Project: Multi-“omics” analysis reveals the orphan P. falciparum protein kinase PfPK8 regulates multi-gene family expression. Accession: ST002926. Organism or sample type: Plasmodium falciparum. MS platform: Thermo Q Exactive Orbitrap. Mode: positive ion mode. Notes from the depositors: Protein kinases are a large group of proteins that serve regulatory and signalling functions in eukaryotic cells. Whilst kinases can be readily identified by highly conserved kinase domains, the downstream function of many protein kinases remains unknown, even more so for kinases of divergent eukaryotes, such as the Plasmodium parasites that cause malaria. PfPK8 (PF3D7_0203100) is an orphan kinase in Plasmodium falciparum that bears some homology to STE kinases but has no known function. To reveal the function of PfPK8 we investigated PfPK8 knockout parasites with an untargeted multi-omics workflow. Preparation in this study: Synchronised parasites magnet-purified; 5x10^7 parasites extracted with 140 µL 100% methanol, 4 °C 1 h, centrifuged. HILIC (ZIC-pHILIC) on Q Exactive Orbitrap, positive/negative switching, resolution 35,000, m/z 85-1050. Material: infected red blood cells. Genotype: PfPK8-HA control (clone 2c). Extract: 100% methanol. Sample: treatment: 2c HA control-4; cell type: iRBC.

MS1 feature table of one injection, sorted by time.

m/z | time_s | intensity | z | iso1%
1044.224 | 228 | 2.4e5 | - | -
177.091 | 228 | 2.0e5 | - | -
93.024 | 228 | 1.9e5 | - | -
1043.222 | 228 | 1.6e5 | - | -
582.509 | 229 | 8.0e5 | - | -
657.528 | 229 | 4.7e5 | - | -
607.513 | 229 | 3.5e5 | - | -
100.915 | 229 | 3.2e5 | - | -
627.172 | 229 | 2.7e5 | - | -
649.632 | 229 | 2.4e5 | - | -
674.126 | 229 | 2.2e5 | - | -
281.052 | 230 | 1.1e6 | - | -
554.196 | 230 | 1.1e6 | - | -
852.253 | 230 | 8.2e5 | 1 | 68
642.210 | 230 | 6.3e5 | - | -
969.206 | 230 | 5.6e5 | 1 | 84
1072.309 | 230 | 4.9e5 | - | -
643.212 | 230 | 4.8e5 | - | -
314.278 | 230 | 2.5e5 | - | -
587.543 | 230 | 8.6e5 | - | -
568.191 | 230 | 8.5e5 | - | -
299.062 | 230 | 7.8e5 | - | -
682.538 | 230 | 6.3e5 | - | -
595.137 | 230 | 5.5e5 | - | -
865.578 | 230 | 5.2e5 | - | -
357.068 | 230 | 3.7e5 | - | -
654.561 | 230 | 2.3e5 | - | -
1196.821 | 230 | 2.3e5 | - | -
553.161 | 230 | 2.2e5 | - | -
656.524 | 231 | 1.1e6 | - | -
681.479 | 231 | 9.9e5 | - | -
630.509 | 231 | 9.2e5 | - | -
626.177 | 231 | 7.0e5 | - | -
337.274 | 231 | 6.2e5 | - | -
920.767 | 231 | 6.2e5 | - | -
248.059 | 231 | 6.0e5 | - | -
863.562 | 231 | 5.1e5 | - | -
895.756 | 231 | 5.1e5 | - | -
259.165 | 231 | 5.1e5 | - | -
844.736 | 231 | 5.0e5 | - | -
996.309 | 231 | 4.8e5 | - | -
902.813 | 231 | 4.7e5 | - | -
223.053 | 231 | 4.3e5 | - | -
87.510 | 231 | 3.7e5 | - | -
868.740 | 231 | 2.7e5 | - | -
600.551 | 231 | 2.5e5 | - | -
629.549 | 231 | 2.5e5 | - | -
447.348 | 231 | 2.3e5 | - | -
402.322 | 231 | 2.0e5 | - | -
101.137 | 231 | 1.8e5 | - | -
900.799 | 232 | 9.9e5 | - | -
922.289 | 232 | 9.4e5 | 2 | 55
372.102 | 232 | 7.6e5 | - | -
848.769 | 232 | 7.0e5 | - | -
445.120 | 232 | 6.8e5 | - | -
748.145 | 232 | 5.6e5 | - | -
716.230 | 232 | 5.0e5 | - | -
595.529 | 232 | 5.0e5 | - | -
237.080 | 232 | 3.0e5 | - | -
276.728 | 232 | 2.4e5 | - | -
429.089 | 233 | 1.1e6 | - | -
870.754 | 233 | 1.0e6 | - | -
1233.089 | 233 | 8.5e5 | - | -
606.508 | 233 | 7.7e5 | - | -
924.798 | 233 | 7.4e5 | - | -
876.799 | 233 | 7.2e5 | - | -
87.735 | 233 | 6.7e5 | - | -
388.305 | 233 | 6.4e5 | - | -
1202.332 | 233 | 6.2e5 | - | -
846.753 | 233 | 6.1e5 | - | -
552.159 | 233 | 5.9e5 | - | -
538.519 | 233 | 5.8e5 | - | -
894.751 | 233 | 5.5e5 | - | -
373.099 | 233 | 5.5e5 | - | -
610.233 | 233 | 3.3e5 | - | -
583.512 | 233 | 3.0e5 | - | -
87.062 | 233 | 2.8e5 | - | -
228.179 | 233 | 2.3e5 | - | -
620.523 | 233 | 2.1e5 | - | -
874.782 | 234 | 1.0e6 | 1 | 57
494.172 | 234 | 9.8e5 | - | -
374.290 | 234 | 3.3e5 | - | -
648.628 | 235 | 8.2e5 | - | -
502.316 | 235 | 6.9e5 | - | -
360.274 | 235 | 6.6e5 | - | -
480.155 | 235 | 6.6e5 | - | -
511.303 | 235 | 3.2e5 | - | -
89.954 | 235 | 3.1e5 | - | -
282.052 | 235 | 3.0e5 | - | -
997.307 | 235 | 2.7e5 | - | -
1128.313 | 236 | 1.0e6 | - | -
86.728 | 236 | 5.8e5 | - | -
430.089 | 236 | 5.5e5 | - | -
90.066 | 236 | 2.6e5 | - | -
513.318 | 237 | 9.5e5 | - | -
449.097 | 237 | 6.4e5 | - | -
495.173 | 237 | 6.1e5 | - | -
453.845 | 238 | 1.1e6 | - | -
485.287 | 238 | 1.1e6 | - | -
798.598 | 238 | 8.3e5 | - | -
